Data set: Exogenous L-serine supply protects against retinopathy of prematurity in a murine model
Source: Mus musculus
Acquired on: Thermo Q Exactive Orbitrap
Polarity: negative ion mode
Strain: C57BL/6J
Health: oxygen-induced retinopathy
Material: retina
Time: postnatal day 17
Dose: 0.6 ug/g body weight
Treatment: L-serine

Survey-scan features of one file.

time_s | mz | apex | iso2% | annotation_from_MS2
514 | 243.061 | 2.8e5 | - |
514 | 152.994 | 1.6e5 | - |
514 | 173.055 | 1.2e5 | - |
515 | 133.014 | 2.6e5 | - |
517 | 150.041 | 2.5e6 | - |
517 | 135.944 | 2.9e5 | 33 |
517 | 179.055 | 2.2e5 | - |
518 | 148.042 | 9.0e5 | - |
518 | 154.056 | 2.7e5 | - |
521 | 123.901 | 6.1e5 | 33 |
522 | 167.020 | 1.0e6 | - |
526 | 197.807 | 1.8e6 | - |
526 | 195.810 | 1.4e6 | - |
526 | 199.804 | 8.7e5 | - |
526 | 160.841 | 2.7e5 | - |
526 | 162.838 | 2.5e5 | - |
527 | 242.077 | 2.6e5 | - |
529 | 169.832 | 5.4e5 | - |
529 | 167.835 | 4.1e5 | - |
529 | 137.034 | 2.5e5 | - |
529 | 142.997 | 2.1e5 | - |
529 | 99.007 | 1.8e5 | - |
529 | 171.830 | 1.7e5 | - |
529 | 93.045 | 1.3e5 | - |
530 | 226.995 | 1.7e6 | 33 |
530 | 278.054 | 1.3e5 | 30 |
531 | 134.864 | 1.3e6 | - |
531 | 163.023 | 4.5e5 | - |
531 | 103.002 | 1.4e5 | - |
533 | 135.028 | 4.6e6 | - |
533 | 197.807 | 1.8e6 | - |
533 | 195.810 | 1.4e6 | - |
533 | 132.866 | 1.3e6 | - |
533 | 199.804 | 8.1e5 | - |
533 | 160.841 | 7.6e5 | - |
533 | 162.838 | 7.3e5 | - |
533 | 164.835 | 2.0e5 | - |
535 | 208.933 | 9.2e5 | - |
535 | 210.930 | 3.5e5 | - |
535 | 96.968 | 3.1e5 | - |
535 | 92.927 | 2.7e5 | - |
535 | 94.924 | 1.9e5 | - |
535 | 232.923 | 1.9e5 | - |
535 | 286.911 | 1.5e5 | - |
535 | 258.920 | 1.1e5 | - |
535 | 330.918 | 1.0e5 | 39 |
537 | 139.050 | 5.5e5 | - |
538 | 136.862 | 3.1e5 | - |
538 | 199.036 | 1.8e5 | 32 |
538 | 134.893 | 1.3e5 | - |
540 | 318.060 | 4.4e5 | 32 |
540 | 82.953 | 1.7e5 | - |
541 | 601.152 | 3.2e5 | 29 |
544 | 150.993 | 1.3e5 | - |
544 | 163.060 | 1.1e5 | - |
545 | 165.039 | 2.1e5 | - |
546 | 125.899 | 2.3e5 | - |
548 | 150.041 | 4.9e5 | - |
548 | 565.175 | 4.4e5 | 4 |
549 | 282.083 | 1.4e7 | 1 | Guanosine, C10H13N5O5 [M-H]-
549 | 283.081 | 1.9e5 | 8 |
550 | 123.901 | 7.2e5 | - |
550 | 125.898 | 1.3e5 | - |
553 | 135.028 | 2.3e6 | 1 |
553 | 145.013 | 7.3e5 | 1 |
554 | 211.000 | 1.1e5 | - |
555 | 242.033 | 4.4e5 | 4 |
555 | 191.055 | 1.4e5 | - |
562 | 154.946 | 2.2e5 | - |
563 | 172.956 | 4.0e5 | - |
565 | 165.039 | 3.9e5 | - |
568 | 142.997 | 1.8e5 | - |
573 | 245.042 | 2.7e6 | 1 |
574 | 146.081 | 1.3e5 | - |
575 | 179.055 | 3.1e5 | - |
575 | 125.899 | 1.6e5 | - |
579 | 256.048 | 2.0e5 | 4 |
582 | 181.027 | 1.2e6 | 4 |
582 | 131.035 | 1.2e5 | - |
585 | 195.050 | 2.2e6 | 1 |
585 | 165.018 | 1.7e6 | 1 |
585 | 121.028 | 7.2e5 | - |
587 | 136.039 | 2.2e5 | - |
589 | 116.070 | 1.3e6 | - |
589 | 139.983 | 1.3e6 | 7 |
589 | 122.084 | 2.6e5 | - |
594 | 180.065 | 3.5e6 | - |
594 | 190.092 | 8.0e5 | - |
594 | 165.039 | 6.1e5 | 1 |
594 | 154.016 | 1.5e5 | - |
594 | 383.121 | 1.2e5 | - |
594 | 116.927 | 1.2e5 | - |
595 | 157.035 | 3.4e5 | - |
595 | 114.935 | 3.2e5 | - |
602 | 114.935 | 3.9e5 | 45 |
602 | 218.066 | 1.9e5 | - |
602 | 254.980 | 1.1e5 | - |
603 | 196.027 | 1.9e6 | 4 |
603 | 234.990 | 1.4e5 | - |
603 | 214.832 | 1.3e5 | - |
